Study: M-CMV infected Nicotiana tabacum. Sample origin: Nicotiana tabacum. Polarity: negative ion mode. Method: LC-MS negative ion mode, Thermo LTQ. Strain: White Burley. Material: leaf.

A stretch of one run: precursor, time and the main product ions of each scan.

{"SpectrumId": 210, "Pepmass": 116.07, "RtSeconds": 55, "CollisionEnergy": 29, "MZ": [114.93,115.88], "I": [30,100]}

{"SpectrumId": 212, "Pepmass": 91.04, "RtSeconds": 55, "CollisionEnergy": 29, "MZ": [58.91,71.99,72.88,90.72], "I": [1,1,1,100]}

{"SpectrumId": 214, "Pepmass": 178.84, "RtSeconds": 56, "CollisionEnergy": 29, "MZ": [88.78,118.79,134.64,142.96,160.91], "I": [2,4,100,3,7]}

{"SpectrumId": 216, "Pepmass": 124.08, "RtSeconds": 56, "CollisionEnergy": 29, "MZ": [61.73,79.63,103.89,104.84,123.90], "I": [100,74,3,8,15]}

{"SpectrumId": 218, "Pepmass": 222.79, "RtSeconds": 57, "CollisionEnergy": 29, "MZ": [178.67,199.89,204.95,208.75,209.71,222.39,223.05], "I": [100,7,4,6,4,4,10]}

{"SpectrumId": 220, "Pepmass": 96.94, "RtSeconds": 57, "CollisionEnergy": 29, "MZ": [52.64,96.70], "I": [3,100]}

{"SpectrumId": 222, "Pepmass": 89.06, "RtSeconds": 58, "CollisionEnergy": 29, "MZ": [74.87,88.77], "I": [1,100]}

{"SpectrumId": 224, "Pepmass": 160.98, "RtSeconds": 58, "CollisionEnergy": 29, "MZ": [96.75,100.83,116.79,130.89,132.80,142.94,161.01], "I": [3,6,100,6,6,2,2]}

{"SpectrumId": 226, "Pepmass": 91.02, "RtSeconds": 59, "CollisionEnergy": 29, "MZ": [70.89,72.97,75.97,90.66], "I": [1,1,1,100]}

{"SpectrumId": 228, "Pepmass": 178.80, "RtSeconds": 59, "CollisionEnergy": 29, "MZ": [88.70,118.89,134.65,142.95,160.81], "I": [3,2,100,4,8]}

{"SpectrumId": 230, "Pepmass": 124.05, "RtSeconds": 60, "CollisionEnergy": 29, "MZ": [61.75,79.09,79.75,91.80,104.91,123.90], "I": [100,15,75,4,8,29]}

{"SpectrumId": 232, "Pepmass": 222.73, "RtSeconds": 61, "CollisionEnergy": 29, "MZ": [100.79,112.88,142.76,158.76,160.89,162.97,178.68,181.03,199.91,204.61,208.82,209.57,222.77], "I": [14,2,3,5,90,23,100,47,4,8,9,2,15]}

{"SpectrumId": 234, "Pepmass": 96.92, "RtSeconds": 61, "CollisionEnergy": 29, "MZ": [52.72,96.67], "I": [3,100]}

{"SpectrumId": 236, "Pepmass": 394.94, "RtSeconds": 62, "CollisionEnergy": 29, "MZ": [152.81,153.92,241.02,242.01,315.06,350.99,352.12,377.07], "I": [67,3,100,6,2,97,11,7]}

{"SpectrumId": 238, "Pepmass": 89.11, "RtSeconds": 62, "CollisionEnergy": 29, "MZ": [87.96,88.80], "I": [16,100]}

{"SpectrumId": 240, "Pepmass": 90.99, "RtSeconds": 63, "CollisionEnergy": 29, "MZ": [59.96,88.96,90.73], "I": [1,1,100]}

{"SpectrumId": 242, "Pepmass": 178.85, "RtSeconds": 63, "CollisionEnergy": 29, "MZ": [88.81,118.75,134.64,142.95,160.97], "I": [3,2,100,5,7]}

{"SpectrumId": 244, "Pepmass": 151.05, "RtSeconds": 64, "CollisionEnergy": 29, "MZ": [99.86,132.07,132.95,136.04,150.77], "I": [4,1,1,1,100]}

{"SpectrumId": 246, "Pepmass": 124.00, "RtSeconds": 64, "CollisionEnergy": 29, "MZ": [59.92,61.69,79.16,79.78,92.04,103.84,104.92,123.88], "I": [2,100,19,84,3,7,9,35]}

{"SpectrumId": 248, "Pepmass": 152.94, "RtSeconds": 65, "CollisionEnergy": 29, "MZ": [50.63,51.67,99.82,100.89,108.08,108.84,133.98,152.96], "I": [31,59,11,9,2,1,2,100]}

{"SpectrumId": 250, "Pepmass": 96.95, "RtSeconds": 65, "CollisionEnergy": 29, "MZ": [52.69,96.65], "I": [3,100]}

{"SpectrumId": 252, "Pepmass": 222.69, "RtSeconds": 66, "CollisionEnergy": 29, "MZ": [160.90,177.26,178.74,187.47,203.88,204.90,208.87,222.97], "I": [4,4,100,2,3,4,6,11]}

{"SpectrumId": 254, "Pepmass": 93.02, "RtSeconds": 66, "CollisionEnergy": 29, "MZ": [72.03,92.83], "I": [1,100]}

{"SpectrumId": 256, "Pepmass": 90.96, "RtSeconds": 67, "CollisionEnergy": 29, "MZ": [89.88,90.84], "I": [6,100]}

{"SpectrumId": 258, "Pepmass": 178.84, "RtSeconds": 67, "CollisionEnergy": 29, "MZ": [88.77,118.82,134.67,142.94,160.86], "I": [5,4,100,7,12]}

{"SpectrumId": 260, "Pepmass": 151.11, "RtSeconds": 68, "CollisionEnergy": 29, "MZ": [50.71,98.77,99.86,100.89,101.57,106.77,113.15,118.84,121.87,130.81,131.85,132.81,134.08,135.88,150.93], "I": [3,1,20,2,1,4,1,1,7,3,3,9,1,2,100]}

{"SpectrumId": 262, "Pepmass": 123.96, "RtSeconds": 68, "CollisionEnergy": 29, "MZ": [59.81,61.68,79.12,79.79,91.78,104.26,104.93,105.77,123.75], "I": [2,100,18,64,5,9,7,3,28]}

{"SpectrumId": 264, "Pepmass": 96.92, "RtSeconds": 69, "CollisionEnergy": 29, "MZ": [52.77,78.89,96.71], "I": [3,1,100]}

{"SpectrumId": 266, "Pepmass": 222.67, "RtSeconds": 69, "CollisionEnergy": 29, "MZ": [178.64,199.96,204.64,209.05,222.90], "I": [100,4,6,10,9]}

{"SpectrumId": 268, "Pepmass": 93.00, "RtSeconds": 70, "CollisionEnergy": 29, "MZ": [73.95,89.89,92.77], "I": [1,1,100]}
